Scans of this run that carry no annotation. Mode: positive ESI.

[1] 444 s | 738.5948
strong (>30%): 313.2741 658.5395
medium (5-30%): 293.2236 311.2362 377.2642 379.2867 385.2721 557.1647 616.1743 623.5055 624.5960 641.5130 655.5745 674.2340 674.5323
weak (<5%): 257.2426 613.5786 674.5872

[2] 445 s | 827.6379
strong (>30%): 785.6503 827.6342
medium (5-30%): 184.0729 605.5497 785.5858
weak (<5%): 185.0767 746.5682 768.5040

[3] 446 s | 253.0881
strong (>30%): 59.0635 116.9683 195.0364
medium (5-30%): 253.0892

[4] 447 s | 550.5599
strong (>30%): 264.2698 265.2727
medium (5-30%): 237.2237 252.2701 253.2727 266.2742 282.2798 283.2819 531.5349 532.5402
weak (<5%): 211.2046 284.2945 313.2767 532.5135 548.7600

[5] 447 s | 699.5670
strong (>30%): 588.5334 641.5161 663.4977
medium (5-30%): 313.2763 549.4969 549.5444 550.4858 567.5661 579.5341 587.5075 601.5179 605.5200 607.4004 623.5125
weak (<5%): 59.0634 495.2665 663.5719 699.5601

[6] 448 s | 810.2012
strong (>30%): 631.5677 772.5885
medium (5-30%): 616.1754 810.2078
weak (<5%): 184.0729

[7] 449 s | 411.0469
strong (>30%): 217.0178 313.2737
medium (5-30%): 195.0359 237.0839 411.0474

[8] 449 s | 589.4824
strong (>30%): 217.0179 589.4830
medium (5-30%): 313.2760 411.0481
weak (<5%): 195.0355 237.0845 395.0789

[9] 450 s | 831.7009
strong (>30%): 184.0732 776.6165 831.6938
medium (5-30%): 776.5427
weak (<5%): 385.2738 632.5662 733.5146 773.5955 773.6516

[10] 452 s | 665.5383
strong (>30%): 496.2695 497.2725 552.3317 553.3356 609.3981 643.5308
medium (5-30%): 313.2737 387.2912 440.2064 441.2085 495.2656 608.3943 617.5157 625.5179 634.5411
weak (<5%): 384.1420 439.2046 551.3323

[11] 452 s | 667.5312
strong (>30%): 665.5058 667.5247
medium (5-30%): 339.2904 440.2070 441.2116 496.2710 497.2713 552.3337 553.3364 608.3957 609.3987
weak (<5%): 311.2351 495.2668

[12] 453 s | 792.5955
strong (>30%): 792.5926
medium (5-30%): 387.2899 406.3087 651.5422 742.5750
weak (<5%): 184.0732 308.3332 337.2750 378.2792 401.3047 415.3227 510.2960 601.5207 665.4784 665.5138 667.5236 734.5690 790.1063

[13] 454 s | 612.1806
strong (>30%): 313.2745 337.2751 575.5049 576.5073
medium (5-30%): 263.2361 311.2584 314.2785 338.2781 339.2891 612.1833
weak (<5%): 239.2381 257.2491 577.5115

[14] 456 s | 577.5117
strong (>30%): 337.2735 577.5099
medium (5-30%): 327.0789 383.1423 439.2078 495.2661
weak (<5%): 559.5008

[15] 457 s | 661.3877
strong (>30%): 339.2899 340.2932 641.5129 644.5325 650.5333
medium (5-30%): 287.2386 288.2421 353.2670 361.2749 362.2777 379.2854 573.4865 626.5265
weak (<5%): 203.1785 269.2257 313.2746 314.2778

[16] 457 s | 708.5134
strong (>30%): 663.4528 685.4356 708.5106
medium (5-30%): 439.2042 495.2659 551.3273 607.3903 701.4094 701.5523

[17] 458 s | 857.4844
strong (>30%): 195.0357 746.6060 857.4836
medium (5-30%): 184.0730 605.5511

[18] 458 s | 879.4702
strong (>30%): 195.0357 746.6074 857.4844
medium (5-30%): 685.4359 819.5332 879.4688
weak (<5%): 217.0177 605.5455

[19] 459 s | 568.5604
strong (>30%): 429.3724
medium (5-30%): 165.0909 284.2980 537.4856 550.5566
weak (<5%): 205.1206 266.2898

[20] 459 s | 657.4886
strong (>30%): 601.5202 619.5305 657.4880
medium (5-30%): 527.4828 545.4970
weak (<5%): 337.2739 339.2923

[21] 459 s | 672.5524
strong (>30%): 601.5219 619.5277 657.4879
medium (5-30%): 327.2925 527.4775 545.4979 672.5617

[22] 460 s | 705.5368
strong (>30%): 313.2751 392.2935
medium (5-30%): 294.3160 314.2783 393.2961 563.5391 564.5449 686.5686
weak (<5%): 307.3003 436.2820 669.5483 686.4365

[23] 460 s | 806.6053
strong (>30%): 772.6237
medium (5-30%): 184.0732 389.3037 631.5699 748.6219
weak (<5%): 417.3388 665.5866 705.5616 726.5454

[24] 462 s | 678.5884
strong (>30%): 552.3289 608.3928 642.5153 664.4561 669.5449
medium (5-30%): 59.0629 339.2895 379.2846 380.2882 381.2903 387.2882 440.2081 495.2657 496.2699 601.5082 618.1862 651.5372 661.5240

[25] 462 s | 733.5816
strong (>30%): 339.2890 392.2924 730.5739 733.5784
medium (5-30%): 294.3161 367.3195 589.5563 592.5706
weak (<5%): 184.0728 307.2963

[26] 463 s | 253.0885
strong (>30%): 59.0635 116.9680 195.0360
medium (5-30%): 253.0903

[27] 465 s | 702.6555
strong (>30%): 379.2852 676.5516
medium (5-30%): 377.2701 381.2997 599.5034 616.1802 659.5255 702.6492
weak (<5%): 407.3226 571.4764

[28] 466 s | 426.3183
strong (>30%): 162.9455 180.9571 264.2680
medium (5-30%): 57.0716 136.9302 184.0736 198.9646 222.0203 240.0322 374.3793 404.3205 426.3239
weak (<5%): 258.0411

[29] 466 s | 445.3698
strong (>30%): 162.9459 180.9567 198.9678 240.0318 264.2678 445.3665
medium (5-30%): 139.0753 163.1460 184.0738 193.0854 258.0356 258.0522 289.2949 307.2970 374.3758 409.2874 417.3630 426.3180

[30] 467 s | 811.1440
strong (>30%): 626.5850 750.5791
medium (5-30%): 184.0728 617.1819 627.5886 751.5835 787.6758 792.6506 809.5818

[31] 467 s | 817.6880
strong (>30%): 184.0734 814.6895
medium (5-30%): 185.0763 759.5744 796.6832

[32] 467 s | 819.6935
strong (>30%): 814.6896 817.6619 819.6913
medium (5-30%): 184.0727 759.5742 760.6187 761.5905
weak (<5%): 185.0754

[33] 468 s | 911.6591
strong (>30%): 776.5906 835.6665 911.6533
medium (5-30%): 184.0717 652.6011 787.6102 787.6695
weak (<5%): 554.3314 845.6630 845.7122 845.7380

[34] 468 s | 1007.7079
strong (>30%): 813.6834 835.6678 911.6504
medium (5-30%): 184.0723 652.6016 776.5934 787.6733 1007.7224
weak (<5%): 554.3276 787.6075

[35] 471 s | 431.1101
strong (>30%): 195.0352 237.0829 371.0557
medium (5-30%): 116.9684 329.0068
weak (<5%): 268.9474 310.9944 431.1096

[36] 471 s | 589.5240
strong (>30%): 551.5036
medium (5-30%): 313.2746 314.2798 315.2795 554.5124 589.5192
weak (<5%): 316.2815

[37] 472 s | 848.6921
strong (>30%): 591.4970 645.5460 790.6343
medium (5-30%): 184.0730 313.2716 385.2710 575.5017 627.5331 628.5413 629.5172 642.5252
weak (<5%): 315.2682 389.3071

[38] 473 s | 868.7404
strong (>30%): 790.6310 848.6490 868.7328
medium (5-30%): 184.0726 591.4955 645.5475 792.6699 810.6014
weak (<5%): 59.0634 575.5047 630.6177 848.5423 848.7610

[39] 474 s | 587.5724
strong (>30%): 552.5075 577.5197
medium (5-30%): 313.2739 314.2780
weak (<5%): 570.5195

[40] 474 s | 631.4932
strong (>30%): 264.2679 313.2745 339.2908 577.5209 595.5332 631.4954
medium (5-30%): 265.2718 552.5052 577.5773 612.6185
weak (<5%): 265.2542

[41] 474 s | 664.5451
strong (>30%): 313.2747 577.5215 595.5312 631.4951
medium (5-30%): 264.2699 314.2776 339.2904 367.2833 390.3053 496.2652 552.5032 577.5706 608.3948 629.5378 630.5380 630.6171 631.6133 647.5447

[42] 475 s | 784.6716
strong (>30%): 184.0730 633.5822 774.6191
medium (5-30%): 604.6029 643.6010 667.5274 725.5106 766.6544
weak (<5%): 264.2700 601.5154 664.5631

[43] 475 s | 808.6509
strong (>30%): 784.5848
medium (5-30%): 184.0727 625.5125 633.5805 667.6023 749.5077 774.6140
weak (<5%): 643.5975 725.5070 766.6518

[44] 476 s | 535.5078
strong (>30%): 217.0173
medium (5-30%): 411.0474 535.5067

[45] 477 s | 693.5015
strong (>30%): 321.2090 633.4767 644.5320 649.5173
medium (5-30%): 295.1925 313.2045 339.2196 377.2351 387.2871 577.5221 634.4866
weak (<5%): 59.0631 339.2903

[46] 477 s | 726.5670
strong (>30%): 702.5676 707.5231 726.5699
medium (5-30%): 355.2846 381.3012 405.2996 407.3142 429.3039 597.4878 617.5098 625.5204 633.4696 644.5289 667.5116 685.5408 693.4985 693.5398 699.5133

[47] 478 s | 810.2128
strong (>30%): 616.1775 659.5974 800.6326 810.2090
medium (5-30%): 184.0725 702.5624 707.5228 726.5641

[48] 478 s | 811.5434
strong (>30%): 184.0724 217.0170 616.1768 617.5116 659.5995 800.6230
medium (5-30%): 617.1826 631.6195 702.5683 707.5235 726.5714 750.5803 752.5886 793.6804 809.5917 809.6563
weak (<5%): 185.0752 628.5830

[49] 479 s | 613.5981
strong (>30%): 578.5233
medium (5-30%): 313.2747 314.2786 339.2908 340.2945 596.5349
weak (<5%): 577.5189 602.5898

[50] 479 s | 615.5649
strong (>30%): 578.5244
medium (5-30%): 313.2740 314.2772 339.2891 340.2932 341.2979 580.5304 613.5615 615.5612
weak (<5%): 315.2787 342.3046

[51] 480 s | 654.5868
strong (>30%): 355.2857 356.2878 379.2855 380.2883 381.2924 575.5058 577.5133 652.5527
medium (5-30%): 263.2370 264.2405 357.2914 407.3152 408.3213 409.3215 547.4730 549.4745 576.5074
weak (<5%): 239.2369

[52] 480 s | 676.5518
strong (>30%): 654.5623
medium (5-30%): 355.2854 356.2879 357.2913 379.2847 380.2894 381.2922 409.3272 549.4794 575.5081 576.5087 577.5145 616.1743 652.5493 676.5489
weak (<5%): 408.3181 653.5637

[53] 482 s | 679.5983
strong (>30%): 341.3063 380.2891 602.5237
medium (5-30%): 203.1782 269.2266 287.2379 361.2737 379.2845 381.3011 382.3053 574.4922 627.5366 645.5477 662.5573
weak (<5%): 59.0626 263.2370 285.2799 408.3207

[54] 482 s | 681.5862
strong (>30%): 602.5233 679.5726
medium (5-30%): 341.3056 379.2849 380.2882 381.2990 382.3044 574.4880 627.5338 662.5462
weak (<5%): 407.3152 408.3177 601.5196 645.5476

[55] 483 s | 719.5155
strong (>30%): 429.0904 684.2059 719.5219
medium (5-30%): 59.0630 321.2102 341.0186 355.0695 359.0297 659.4921 679.5654 683.5190
weak (<5%): 221.0827 225.0416 285.0097 299.0638 319.1946 339.2242 684.5287

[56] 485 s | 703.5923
strong (>30%): 379.2854 381.3016 407.3156 573.4853 601.5203 678.5660
medium (5-30%): 263.2386 265.2534 661.5423
weak (<5%): 59.0634

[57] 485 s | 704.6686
strong (>30%): 704.6687
medium (5-30%): 59.0634 379.2854 381.3002 601.5202 678.5677
weak (<5%): 184.0728 262.2543 263.2338 264.2679 313.2720 384.3188 407.3163 563.5403 573.4877 628.5997 646.6074 661.5454

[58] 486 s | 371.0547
strong (>30%): 195.0364 337.2753 371.0551
medium (5-30%): 116.9674 268.9509 310.9971 329.0086 353.0470
weak (<5%): 184.8563

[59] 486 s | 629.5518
strong (>30%): 605.5408 629.5545
medium (5-30%): 262.2527 263.2565 264.2693 265.2715 371.0545 565.5222 611.5980
weak (<5%): 217.0187 337.2786 387.2902 411.0486 587.5409 611.5432

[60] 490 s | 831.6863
strong (>30%): 831.6812
medium (5-30%): 184.0728 714.6003 813.6927
weak (<5%): 59.0630 265.2714 591.5408 631.6181 632.6224 633.6306 648.5077 649.6323 650.6356 651.6425 669.6620 679.5690 697.5762 772.5015

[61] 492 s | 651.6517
strong (>30%): 591.5353 651.6500
medium (5-30%): 59.0630
weak (<5%): 264.2698 265.2724

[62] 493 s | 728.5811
strong (>30%): 616.1790 728.5831
medium (5-30%): 355.3223 407.3172 409.3334 623.5068 651.6528 676.5912 711.5627
weak (<5%): 269.2268 287.2370 337.2761 383.3164 431.3200 591.5355 641.5517 651.5425 659.5635

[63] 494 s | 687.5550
strong (>30%): 666.5694 666.6362 687.5552
medium (5-30%): 311.2945 369.3022 379.2824 393.3037 407.3153 561.4885 575.5042 589.5124 599.5083 616.1747 616.6039 631.5572 648.6299 649.5594
weak (<5%): 342.3068

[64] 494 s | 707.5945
strong (>30%): 407.3163 599.5043 704.5839
medium (5-30%): 405.3003 409.3300 687.5554 707.5918
weak (<5%): 263.2365 602.5099

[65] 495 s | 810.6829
strong (>30%): 184.0729 776.6520
medium (5-30%): 264.2700 616.1757 630.6186 669.6168 709.5367 745.6109
weak (<5%): 385.2750 632.6323 648.6282 751.5388

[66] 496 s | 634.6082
strong (>30%): 355.2853 551.5020 628.5510
medium (5-30%): 262.2537 383.3151 523.4722 616.6058
weak (<5%): 239.2358

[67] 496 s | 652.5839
strong (>30%): 355.2833 551.5052 616.6031 617.5484 628.5522 634.5087
medium (5-30%): 250.2552 262.2529 264.2690 337.2721 339.2921 353.3032 355.3206 383.3142 523.4732 598.5983 634.6262 635.5662

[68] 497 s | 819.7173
strong (>30%): 819.7117
medium (5-30%): 184.0725 185.0755 186.0772 614.6211 632.6355 761.5886 773.6508
weak (<5%): 187.0802 264.2693 617.5514 628.5498 634.5096 652.5787 712.5996 755.6523 773.5328 801.7041

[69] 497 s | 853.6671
strong (>30%): 654.6180 778.6113 837.6841 853.6597
medium (5-30%): 794.5850

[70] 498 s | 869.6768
strong (>30%): 853.6588 869.6821
medium (5-30%): 778.6078 794.5851 837.6856
weak (<5%): 59.0627 184.0729 654.6208 811.6052

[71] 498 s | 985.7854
strong (>30%): 869.6790 985.7809
medium (5-30%): 837.6888 853.6589 925.6447
weak (<5%): 794.5830 811.6157

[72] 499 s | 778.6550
strong (>30%): 669.5546
medium (5-30%): 184.0715 387.2900 479.3760 505.3850 603.5338 651.6472 654.6188 669.6533 718.4992 743.6227
weak (<5%): 392.2897 577.5268 637.5533 761.6375

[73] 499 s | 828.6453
strong (>30%): 778.6255
medium (5-30%): 184.0726 195.0355 197.0809 387.2876 479.3722 505.3920 634.5137 654.6194 669.5578 687.6274 761.6273
weak (<5%): 603.5347 669.6543 743.6164 793.6216 810.6948 811.6387

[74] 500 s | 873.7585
strong (>30%): 815.7026 841.7163 873.7548
medium (5-30%): 184.0726

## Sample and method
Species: Rattus norvegicus
Study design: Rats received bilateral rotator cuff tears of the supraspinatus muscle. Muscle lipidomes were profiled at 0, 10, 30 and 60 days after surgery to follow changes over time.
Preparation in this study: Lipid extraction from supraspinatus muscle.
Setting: right shoulder
Time: 30 days after surgery
Health: rotator cuff tear
Material: supraspinatus muscle
Data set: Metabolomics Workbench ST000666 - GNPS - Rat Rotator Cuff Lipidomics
